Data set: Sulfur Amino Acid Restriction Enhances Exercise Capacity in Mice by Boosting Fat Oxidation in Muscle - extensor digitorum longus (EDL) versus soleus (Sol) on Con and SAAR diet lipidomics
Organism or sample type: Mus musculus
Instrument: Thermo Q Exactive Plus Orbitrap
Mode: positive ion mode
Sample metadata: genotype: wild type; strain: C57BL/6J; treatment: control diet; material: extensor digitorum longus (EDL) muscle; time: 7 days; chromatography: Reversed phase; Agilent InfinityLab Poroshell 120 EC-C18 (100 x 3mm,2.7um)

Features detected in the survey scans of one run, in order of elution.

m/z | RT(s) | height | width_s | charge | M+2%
840.586 | 908 | 2.0e5 | 8 | - | -
587.464 | 908 | 1.9e5 | 10 | - | -
811.702 | 908 | 1.6e5 | 15 | - | -
561.524 | 908 | 1.6e5 | 10 | - | -
414.269 | 908 | 1.5e5 | 36 | - | -
834.373 | 908 | 1.5e5 | 8 | - | -
816.551 | 909 | 1.2e6 | 8 | 1 | -
724.525 | 909 | 9.8e5 | 10 | 1 | -
770.605 | 909 | 5.3e5 | 18 | 1 | -
688.633 | 909 | 3.4e5 | 50 | - | -
561.451 | 909 | 2.0e5 | 10 | - | -
834.729 | 909 | 1.5e5 | 39 | - | -
730.681 | 910 | 1.1e6 | 35 | 1 | 15
636.556 | 910 | 1.0e6 | 8 | 1 | -
764.559 | 910 | 6.7e5 | 11 | 1 | -
664.588 | 910 | 3.7e5 | 11 | - | -
705.562 | 910 | 2.2e5 | 7 | - | -
645.520 | 910 | 2.2e5 | 8 | - | -
587.337 | 910 | 1.6e5 | 7 | - | -
764.761 | 910 | 1.5e5 | 33 | - | -
385.329 | 910 | 1.5e5 | 50 | - | -
662.571 | 912 | 9.5e5 | 8 | 1 | -
659.478 | 912 | 9.5e5 | 10 | 1 | -
580.493 | 912 | 5.2e5 | 8 | 1 | -
597.936 | 912 | 5.0e5 | 36 | 1 | -
585.449 | 912 | 3.3e5 | 8 | 1 | -
427.393 | 912 | 1.9e5 | 17 | - | -
861.747 | 912 | 1.7e5 | 32 | - | -
732.661 | 912 | 1.6e5 | 33 | - | -
747.680 | 913 | 9.1e5 | 33 | - | -
413.266 | 913 | 4.6e5 | 39 | - | -
708.608 | 913 | 4.4e5 | 38 | - | -
826.571 | 913 | 2.6e5 | 10 | - | -
789.322 | 913 | 1.9e5 | 10 | - | -
621.520 | 913 | 1.7e5 | 7 | - | -
842.603 | 913 | 1.5e5 | 8 | - | -
490.389 | 915 | 7.7e5 | 36 | 1 | -
761.653 | 915 | 5.8e5 | 11 | 1 | -
772.622 | 915 | 4.5e5 | 11 | - | -
445.367 | 915 | 4.1e5 | 10 | 1 | -
844.584 | 915 | 3.5e5 | 8 | 1 | -
436.342 | 915 | 3.3e5 | 33 | - | -
686.212 | 915 | 3.2e5 | 13 | - | -
744.680 | 915 | 3.0e5 | 40 | - | -
553.390 | 915 | 2.5e5 | 36 | - | -
757.701 | 915 | 1.7e5 | 32 | - | -
720.553 | 916 | 7.7e5 | 10 | 1 | -
828.550 | 916 | 7.3e5 | 13 | 1 | -
833.650 | 916 | 6.2e5 | 8 | 1 | -
702.235 | 916 | 2.5e5 | 13 | 1 | 54
688.210 | 916 | 1.9e5 | 11 | - | -
661.481 | 916 | 1.7e5 | 11 | - | -
756.635 | 917 | 5.9e5 | 10 | 1 | -
699.603 | 917 | 4.4e5 | 65 | - | -
692.691 | 917 | 2.8e5 | 14 | - | -
495.404 | 917 | 2.3e5 | 8 | - | -
846.669 | 917 | 1.9e5 | 11 | - | -
805.678 | 917 | 1.8e5 | 8 | - | -
762.770 | 917 | 1.6e5 | 7 | - | -
419.242 | 917 | 1.6e5 | 49 | - | -
851.634 | 919 | 3.9e5 | 10 | 1 | -
718.617 | 919 | 3.8e5 | 49 | - | -
617.431 | 919 | 2.2e5 | 8 | - | -
340.348 | 919 | 1.9e5 | 38 | - | -
385.273 | 919 | 1.8e5 | 7 | - | -
343.295 | 919 | 1.7e5 | 42 | - | -
591.498 | 919 | 1.6e5 | 14 | - | -
493.497 | 919 | 1.5e5 | 36 | - | -
779.567 | 920 | 1.4e6 | 7 | 1 | -
532.411 | 920 | 8.0e5 | 49 | - | -
632.525 | 920 | 3.8e5 | 21 | 1 | -
613.480 | 920 | 2.8e5 | 14 | - | -
893.673 | 920 | 2.8e5 | 10 | 1 | -
863.662 | 920 | 2.6e5 | 7 | - | -
526.316 | 920 | 2.5e5 | 40 | - | -
635.539 | 920 | 2.5e5 | 8 | - | -
603.607 | 920 | 2.3e5 | 13 | - | -
570.509 | 920 | 2.3e5 | 15 | - | -
418.222 | 920 | 2.0e5 | 39 | - | -
559.425 | 920 | 1.9e5 | 7 | - | -
546.285 | 920 | 1.8e5 | 38 | - | -
311.258 | 920 | 1.7e5 | 11 | - | -
625.587 | 920 | 1.7e5 | 52 | - | -
337.273 | 920 | 1.6e5 | 7 | - | -
478.316 | 922 | 8.9e5 | 49 | 1 | -
647.422 | 922 | 7.4e5 | 11 | 1 | -
405.372 | 922 | 3.9e5 | 10 | - | -
620.561 | 922 | 3.3e5 | 8 | 1 | -
251.164 | 922 | 2.7e5 | 46 | - | -
447.383 | 922 | 2.4e5 | 11 | - | -
860.613 | 922 | 2.4e5 | 10 | 1 | -
569.453 | 922 | 2.3e5 | 8 | - | -
824.660 | 922 | 2.3e5 | 10 | 1 | -
570.457 | 922 | 1.8e5 | 22 | - | -
690.602 | 922 | 1.8e5 | 8 | - | -
358.310 | 922 | 1.6e5 | 6 | - | -
720.511 | 922 | 1.5e5 | 6 | - | -
573.488 | 922 | 1.5e5 | 10 | - | -
936.749 | 923 | 1.1e6 | 14 | 1 | 23
622.649 | 923 | 9.9e5 | 11 | 1 | -
831.694 | 923 | 8.8e5 | 8 | 1 | -
646.576 | 923 | 5.4e5 | 8 | 1 | -
605.623 | 923 | 4.7e5 | 8 | 1 | -
466.258 | 923 | 4.2e5 | 39 | - | -
634.577 | 923 | 4.0e5 | 10 | 1 | -
734.527 | 923 | 3.7e5 | 10 | 1 | -
484.269 | 923 | 3.6e5 | 46 | - | -
782.771 | 923 | 3.5e5 | 33 | - | -
592.530 | 923 | 3.4e5 | 8 | - | -
576.535 | 923 | 2.6e5 | 7 | - | -
781.693 | 923 | 2.5e5 | 32 | 1 | -
814.514 | 923 | 2.4e5 | 11 | 1 | -
483.271 | 923 | 2.1e5 | 18 | - | -
321.315 | 923 | 1.8e5 | 40 | - | -
441.224 | 923 | 1.8e5 | 36 | - | -
525.467 | 923 | 1.7e5 | 10 | - | -
684.660 | 923 | 1.7e5 | 39 | - | -
418.258 | 924 | 9.4e5 | 47 | - | -
768.755 | 924 | 9.3e5 | 32 | 1 | 13
818.734 | 924 | 9.2e5 | 32 | 1 | 17
797.687 | 924 | 8.2e5 | 29 | 1 | 12
783.672 | 924 | 7.3e5 | 32 | 1 | 18
436.269 | 924 | 6.4e5 | 53 | - | -
822.636 | 924 | 5.3e5 | 10 | 1 | -
621.629 | 924 | 5.2e5 | 14 | 1 | -
730.540 | 924 | 5.0e5 | 8 | 1 | -
754.739 | 924 | 4.2e5 | 35 | 1 | -
804.745 | 924 | 4.2e5 | 31 | - | -
708.576 | 924 | 3.9e5 | 38 | - | -
359.204 | 924 | 3.5e5 | 46 | - | -
826.632 | 924 | 3.2e5 | 11 | 1 | -
767.677 | 924 | 2.7e5 | 31 | 1 | -
725.396 | 924 | 2.5e5 | 46 | - | -
748.543 | 924 | 2.2e5 | 8 | - | -
614.483 | 924 | 2.2e5 | 18 | - | -
766.777 | 924 | 2.1e5 | 31 | - | -
708.733 | 924 | 2.0e5 | 8 | - | -
770.713 | 924 | 1.9e5 | 33 | - | -
692.728 | 924 | 1.8e5 | 10 | - | -
941.705 | 924 | 1.8e5 | 17 | - | -
750.732 | 924 | 1.6e5 | 15 | - | -
786.745 | 926 | 1.2e6 | 32 | 1 | -
785.732 | 926 | 9.0e5 | 33 | - | -
790.702 | 926 | 4.2e5 | 33 | 1 | -
820.522 | 926 | 3.1e5 | 15 | 1 | -
860.744 | 926 | 2.4e5 | 32 | - | -
683.350 | 926 | 2.2e5 | 10 | - | -
569.396 | 926 | 2.0e5 | 7 | - | -
816.718 | 926 | 2.0e5 | 31 | - | -
535.883 | 926 | 1.7e5 | 35 | - | -
458.362 | 927 | 7.8e5 | 10 | 1 | -
743.677 | 927 | 6.4e5 | 38 | - | -
802.575 | 927 | 6.4e5 | 10 | 1 | -
744.697 | 927 | 5.9e5 | 31 | - | -
760.692 | 927 | 3.3e5 | 31 | 1 | -
679.449 | 927 | 3.0e5 | 11 | - | -
529.462 | 927 | 3.0e5 | 11 | - | -
613.271 | 927 | 2.6e5 | 50 | - | -
753.428 | 927 | 2.4e5 | 29 | 3 | -
738.745 | 927 | 2.4e5 | 35 | 1 | -
783.774 | 927 | 2.1e5 | 31 | - | -
492.404 | 927 | 2.1e5 | 17 | - | -
658.293 | 927 | 1.9e5 | 8 | - | -
847.732 | 927 | 1.9e5 | 11 | - | -
609.592 | 927 | 1.7e5 | 11 | - | -
594.619 | 927 | 1.5e5 | 13 | - | -
803.742 | 928 | 1.3e6 | 32 | - | -
565.437 | 928 | 1.2e6 | 8 | 1 | -
478.389 | 928 | 9.6e5 | 22 | 1 | -
464.373 | 928 | 5.7e5 | 33 | 1 | -
752.760 | 928 | 4.6e5 | 32 | 1 | -
624.604 | 928 | 4.5e5 | 8 | 1 | -
258.279 | 928 | 4.2e5 | 38 | - | -
706.539 | 928 | 3.7e5 | 10 | 1 | -
780.756 | 928 | 3.6e5 | 33 | 1 | -
640.587 | 928 | 3.1e5 | 11 | - | -
655.635 | 928 | 2.9e5 | 8 | - | -
756.697 | 928 | 2.9e5 | 33 | - | -
760.719 | 928 | 2.8e5 | 33 | - | -
766.554 | 928 | 2.8e5 | 10 | 1 | -
563.228 | 928 | 2.8e5 | 13 | - | -
738.585 | 928 | 2.2e5 | 8 | 1 | -
700.542 | 928 | 2.1e5 | 7 | - | -
314.277 | 928 | 2.1e5 | 11 | - | -
740.265 | 928 | 2.0e5 | 8 | - | -
437.272 | 928 | 2.0e5 | 39 | - | -
586.540 | 928 | 1.9e5 | 10 | - | -
662.619 | 928 | 1.7e5 | 6 | - | -
523.472 | 930 | 1.4e6 | 11 | 1 | -
962.765 | 930 | 1.2e6 | 15 | 1 | 23
264.268 | 930 | 1.2e6 | 11 | 1 | -
639.640 | 930 | 9.7e5 | 8 | 1 | -
285.242 | 930 | 7.4e5 | 11 | 1 | -
716.558 | 930 | 5.9e5 | 11 | 1 | -
874.310 | 930 | 5.7e5 | 10 | 1 | -
530.529 | 930 | 4.9e5 | 10 | 1 | -
667.673 | 930 | 4.8e5 | 7 | 1 | -
714.556 | 930 | 4.4e5 | 8 | 1 | -
541.483 | 930 | 4.0e5 | 10 | 1 | -
697.644 | 930 | 2.2e5 | 27 | 1 | -
